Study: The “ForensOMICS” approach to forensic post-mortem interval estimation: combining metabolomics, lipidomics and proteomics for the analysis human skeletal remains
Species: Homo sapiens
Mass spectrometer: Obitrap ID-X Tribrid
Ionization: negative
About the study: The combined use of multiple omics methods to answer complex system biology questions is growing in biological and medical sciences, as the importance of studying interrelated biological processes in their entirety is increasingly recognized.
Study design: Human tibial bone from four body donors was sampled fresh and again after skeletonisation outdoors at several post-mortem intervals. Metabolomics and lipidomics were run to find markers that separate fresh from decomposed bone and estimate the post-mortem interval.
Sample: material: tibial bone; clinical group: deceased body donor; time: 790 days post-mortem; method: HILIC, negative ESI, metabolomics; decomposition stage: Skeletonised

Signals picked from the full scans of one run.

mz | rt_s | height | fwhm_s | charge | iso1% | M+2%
566.901 | 371 | 2.3e4 | 51 | - | - | -
718.853 | 372 | 4.9e4 | 62 | - | - | -
500.850 | 372 | 3.0e4 | 10 | - | - | -
586.458 | 372 | 2.4e4 | 5 | - | - | -
540.461 | 372 | 8.1e4 | 5 | 1 | 35 | -
650.866 | 372 | 7.4e4 | 90 | - | - | -
557.451 | 372 | 4.8e4 | 5 | 1 | 39 | -
572.850 | 372 | 4.7e4 | 58 | - | - | -
556.878 | 372 | 4.0e4 | 23 | - | - | -
530.432 | 373 | 5.4e4 | 5 | 1 | 32 | 30
654.438 | 373 | 2.4e4 | 5 | - | - | -
797.398 | 373 | 2.4e4 | 17 | - | - | -
420.905 | 373 | 2.2e4 | 5 | - | - | -
576.861 | 373 | 6.8e4 | 40 | - | - | -
575.429 | 373 | 3.5e4 | 8 | 1 | 41 | -
510.348 | 373 | 2.9e4 | 48 | - | - | -
886.459 | 373 | 2.8e4 | 8 | 1 | 75 | -
444.889 | 373 | 2.5e4 | 10 | - | - | -
536.882 | 373 | 2.2e4 | 20 | - | - | -
568.836 | 374 | 2.2e4 | 8 | - | - | -
625.151 | 374 | 2.1e4 | 6 | - | - | -
560.442 | 375 | 2.7e4 | 7 | - | - | -
397.087 | 375 | 2.5e4 | 4 | - | - | -
504.863 | 376 | 5.3e4 | 60 | - | - | -
712.836 | 376 | 3.4e4 | 51 | - | - | -
587.462 | 376 | 2.2e4 | 14 | - | - | -
570.471 | 376 | 4.9e4 | 6 | 1 | 30 | -
514.409 | 377 | 2.8e4 | 6 | - | - | -
531.881 | 377 | 2.5e4 | 48 | - | - | -
651.368 | 377 | 2.2e4 | 17 | - | - | -
723.587 | 378 | 6.7e4 | 7 | 1 | 53 | -
442.892 | 378 | 6.6e4 | 213 | - | - | -
559.471 | 378 | 2.9e4 | 9 | 1 | 51 | -
840.542 | 378 | 1.1e5 | 6 | 1 | 59 | 15
696.567 | 378 | 9.2e4 | 11 | 1 | 53 | 47
773.376 | 378 | 5.7e4 | 37 | - | - | -
789.545 | 378 | 5.2e4 | 5 | - | - | -
644.849 | 378 | 4.6e4 | 57 | - | - | -
1179.771 | 378 | 4.1e4 | 5 | 1 | 72 | 51
820.574 | 378 | 3.8e4 | 7 | 1 | 66 | -
1189.800 | 378 | 3.7e4 | 6 | 1 | 84 | -
820.517 | 378 | 3.1e4 | 7 | - | - | -
726.548 | 378 | 2.8e4 | 5 | 1 | 51 | -
878.552 | 378 | 2.2e4 | 6 | - | - | -
700.411 | 378 | 2.2e4 | 20 | - | - | -
646.854 | 379 | 3.9e4 | 31 | - | - | -
488.891 | 379 | 3.1e4 | 14 | - | - | -
706.500 | 379 | 2.5e4 | 7 | - | - | -
561.345 | 379 | 2.4e4 | 13 | - | - | -
566.834 | 379 | 2.4e4 | 16 | - | - | -
908.529 | 380 | 4.0e4 | 5 | 1 | 43 | -
459.346 | 381 | 5.4e4 | 6 | 1 | 27 | -
607.455 | 381 | 3.4e4 | 6 | 1 | 29 | -
560.884 | 381 | 2.7e4 | 19 | - | - | -
634.822 | 381 | 2.5e4 | 4 | - | - | -
974.599 | 382 | 8.9e4 | 6 | 1 | 61 | 33
436.875 | 382 | 5.1e4 | 39 | - | - | -
844.413 | 382 | 4.1e4 | 38 | - | - | -
1042.586 | 382 | 3.0e4 | 5 | 1 | 68 | -
1102.247 | 382 | 2.4e4 | 6 | 1 | 88 | -
596.487 | 382 | 8.0e4 | 6 | 1 | 44 | -
586.458 | 382 | 5.3e4 | 5 | - | - | -
613.477 | 382 | 2.8e4 | 5 | - | - | -
780.822 | 382 | 2.3e4 | 23 | - | - | -
359.261 | 382 | 2.1e4 | 24 | - | - | -
648.493 | 383 | 4.8e4 | 6 | 1 | 54 | -
896.584 | 383 | 3.9e4 | 5 | 1 | 53 | -
1177.244 | 383 | 2.9e4 | 3 | 1 | 71 | 78
566.476 | 383 | 2.8e4 | 9 | - | - | -
919.596 | 383 | 2.2e4 | 6 | - | - | -
759.521 | 383 | 2.1e4 | 3 | - | - | -
1101.246 | 384 | 2.2e4 | 6 | - | - | -
838.550 | 384 | 2.3e4 | 10 | - | - | -
912.605 | 384 | 2.1e4 | 8 | - | - | -
377.294 | 385 | 2.5e4 | 14 | - | - | -
1150.471 | 385 | 2.3e4 | 8 | - | - | -
535.384 | 386 | 6.6e4 | 9 | - | - | -
689.392 | 386 | 5.2e4 | 11 | - | - | -
1009.482 | 386 | 5.0e4 | 8 | 1 | 65 | -
597.435 | 386 | 4.0e4 | 9 | - | - | -
957.480 | 386 | 4.0e4 | 7 | 1 | 76 | -
685.422 | 386 | 3.9e4 | 9 | - | - | -
875.508 | 386 | 3.7e4 | 8 | 1 | 71 | -
837.546 | 386 | 3.7e4 | 10 | - | - | -
1155.486 | 386 | 3.5e4 | 9 | - | - | -
687.430 | 386 | 3.5e4 | 9 | - | - | -
491.315 | 386 | 2.9e4 | 5 | - | - | -
704.581 | 386 | 2.7e4 | 8 | 1 | 64 | -
919.706 | 386 | 2.4e4 | 17 | 1 | 63 | -
713.414 | 386 | 2.3e4 | 9 | - | - | -
807.427 | 386 | 2.3e4 | 32 | - | - | -
733.439 | 386 | 2.3e4 | 14 | - | - | -
584.215 | 386 | 2.1e4 | 7 | - | - | -
1013.494 | 387 | 9.4e4 | 7 | 1 | 66 | 19
1087.498 | 387 | 9.1e4 | 7 | 1 | 47 | 18
1081.481 | 387 | 8.3e4 | 7 | 1 | 53 | 24
511.174 | 387 | 7.3e4 | 11 | 1 | 36 | 10
867.513 | 387 | 7.0e4 | 6 | 1 | 52 | -
889.492 | 387 | 6.7e4 | 5 | 1 | 50 | -
941.495 | 387 | 5.8e4 | 7 | 1 | 50 | 51
832.538 | 387 | 5.6e4 | 7 | 1 | 42 | -
439.352 | 387 | 5.2e4 | 6 | 1 | 26 | -
618.351 | 387 | 4.5e4 | 13 | 1 | 30 | -
929.529 | 387 | 3.6e4 | 7 | 1 | 58 | -
968.511 | 387 | 3.5e4 | 6 | - | - | -
469.127 | 387 | 3.0e4 | 28 | - | - | -
698.410 | 387 | 2.6e4 | 20 | 1 | 39 | -
821.506 | 387 | 2.5e4 | 4 | - | - | -
615.409 | 387 | 2.3e4 | 3 | - | - | -
422.111 | 387 | 2.3e4 | 10 | - | - | -
899.510 | 387 | 2.2e4 | 7 | - | - | -
825.437 | 387 | 2.1e4 | 6 | - | - | -
765.573 | 387 | 6.0e4 | 7 | 1 | 43 | -
861.542 | 387 | 5.2e4 | 6 | 1 | 56 | 46
488.322 | 387 | 4.2e4 | 62 | - | - | -
1077.469 | 387 | 3.6e4 | 8 | 1 | 54 | 49
1079.836 | 387 | 3.4e4 | 4 | - | - | -
537.378 | 387 | 3.2e4 | 9 | - | - | -
1025.467 | 387 | 2.9e4 | 7 | 1 | 66 | -
831.524 | 387 | 2.8e4 | 5 | - | - | -
997.517 | 387 | 2.8e4 | 5 | 1 | 56 | -
625.259 | 387 | 2.7e4 | 13 | 1 | 36 | -
1071.454 | 387 | 2.7e4 | 5 | - | - | -
1145.457 | 387 | 2.5e4 | 8 | 1 | 52 | -
1161.441 | 387 | 2.4e4 | 7 | - | - | -
612.389 | 387 | 2.4e4 | 13 | 1 | 55 | -
873.508 | 388 | 1.0e5 | 7 | 1 | 50 | -
764.552 | 388 | 6.7e4 | 5 | - | - | -
536.197 | 388 | 4.3e4 | 12 | 1 | 42 | -
1093.455 | 388 | 2.9e4 | 7 | - | - | -
369.084 | 388 | 2.9e4 | 9 | - | - | -
690.390 | 388 | 2.1e4 | 15 | - | - | -
1149.468 | 388 | 5.4e4 | 8 | - | - | -
421.278 | 388 | 3.7e4 | 68 | - | - | -
1156.488 | 388 | 2.7e4 | 7 | - | - | -
900.525 | 389 | 4.4e4 | 7 | 1 | 40 | -
639.445 | 389 | 2.3e4 | 5 | - | - | -
664.477 | 390 | 5.9e4 | 6 | 1 | 36 | -
879.527 | 390 | 2.9e4 | 6 | - | - | -
616.514 | 390 | 2.6e4 | 6 | - | - | -
1195.794 | 390 | 2.2e4 | 6 | - | - | -
849.545 | 390 | 2.5e4 | 6 | 1 | 66 | -
760.555 | 392 | 6.1e4 | 5 | 1 | 42 | -
727.498 | 392 | 2.7e4 | 5 | - | - | -
451.377 | 395 | 1.0e5 | 6 | 1 | 29 | -
585.486 | 395 | 4.2e4 | 6 | 1 | 39 | -
841.565 | 395 | 7.7e4 | 6 | 1 | 42 | -
691.438 | 395 | 2.6e4 | 6 | - | - | -
873.608 | 395 | 2.5e4 | 6 | - | - | -
376.902 | 395 | 2.2e4 | 21 | - | - | -
640.441 | 396 | 8.3e4 | 6 | 1 | 34 | -
613.422 | 396 | 5.8e4 | 6 | - | - | -
743.526 | 396 | 2.9e4 | 3 | - | - | -
737.428 | 397 | 7.7e4 | 6 | 1 | 60 | -
458.878 | 397 | 4.1e4 | 23 | - | - | -
615.420 | 397 | 2.3e4 | 3 | - | - | -
520.848 | 398 | 4.8e4 | 19 | - | - | -
909.552 | 398 | 2.6e4 | 8 | - | - | -
614.425 | 398 | 2.5e4 | 5 | - | - | -
887.461 | 398 | 2.5e4 | 10 | - | - | -
724.607 | 398 | 2.2e4 | 8 | - | - | -
605.886 | 398 | 2.2e4 | 16 | - | - | -
526.865 | 399 | 3.5e4 | 20 | - | - | -
702.542 | 399 | 2.3e4 | 6 | - | - | -
636.824 | 399 | 2.4e4 | 15 | - | - | -
583.882 | 399 | 2.2e4 | 32 | - | - | -
775.949 | 400 | 8.1e4 | 4 | 2 | 65 | -
809.943 | 400 | 2.2e4 | 7 | 2 | 89 | -
390.890 | 400 | 4.9e4 | 16 | - | - | -
625.466 | 400 | 3.4e4 | 5 | - | - | -
776.812 | 401 | 2.4e4 | 13 | - | - | -
452.860 | 402 | 5.0e4 | 19 | - | - | -
553.329 | 402 | 3.9e4 | 10 | - | - | -
367.357 | 402 | 3.4e4 | 5 | - | - | -
802.556 | 402 | 2.2e4 | 4 | - | - | -
384.873 | 402 | 4.9e4 | 54 | - | - | -
559.435 | 402 | 2.7e4 | 6 | - | - | -
380.861 | 402 | 2.3e4 | 47 | - | - | -
514.831 | 402 | 2.1e4 | 13 | - | - | -
688.490 | 403 | 4.3e4 | 7 | 1 | 46 | -
550.860 | 403 | 2.2e4 | 9 | - | - | -
605.334 | 403 | 5.5e4 | 27 | - | - | -
762.941 | 403 | 4.2e4 | 6 | 2 | 115 | -
611.502 | 403 | 3.5e4 | 7 | - | - | -
594.443 | 403 | 2.6e4 | 9 | - | - | -
879.662 | 403 | 2.3e4 | 15 | - | - | -
518.300 | 404 | 3.2e4 | 14 | - | - | -
662.839 | 404 | 2.5e4 | 10 | - | - | -
568.837 | 404 | 2.2e4 | 12 | - | - | -
567.454 | 404 | 3.5e4 | 6 | - | - | -
697.572 | 404 | 2.2e4 | 21 | - | - | -
593.487 | 405 | 1.0e5 | 6 | 1 | 41 | -
679.561 | 405 | 8.6e4 | 5 | 1 | 43 | -
725.602 | 405 | 6.1e4 | 8 | 1 | 58 | -
401.924 | 405 | 2.6e4 | 16 | - | - | -
822.588 | 405 | 2.6e4 | 7 | - | - | -
692.852 | 405 | 2.3e4 | 27 | - | - | -
761.531 | 405 | 2.1e4 | 3 | - | - | -
588.397 | 406 | 6.2e4 | 5 | 1 | 32 | 79
908.628 | 406 | 5.5e4 | 5 | 1 | 34 | -
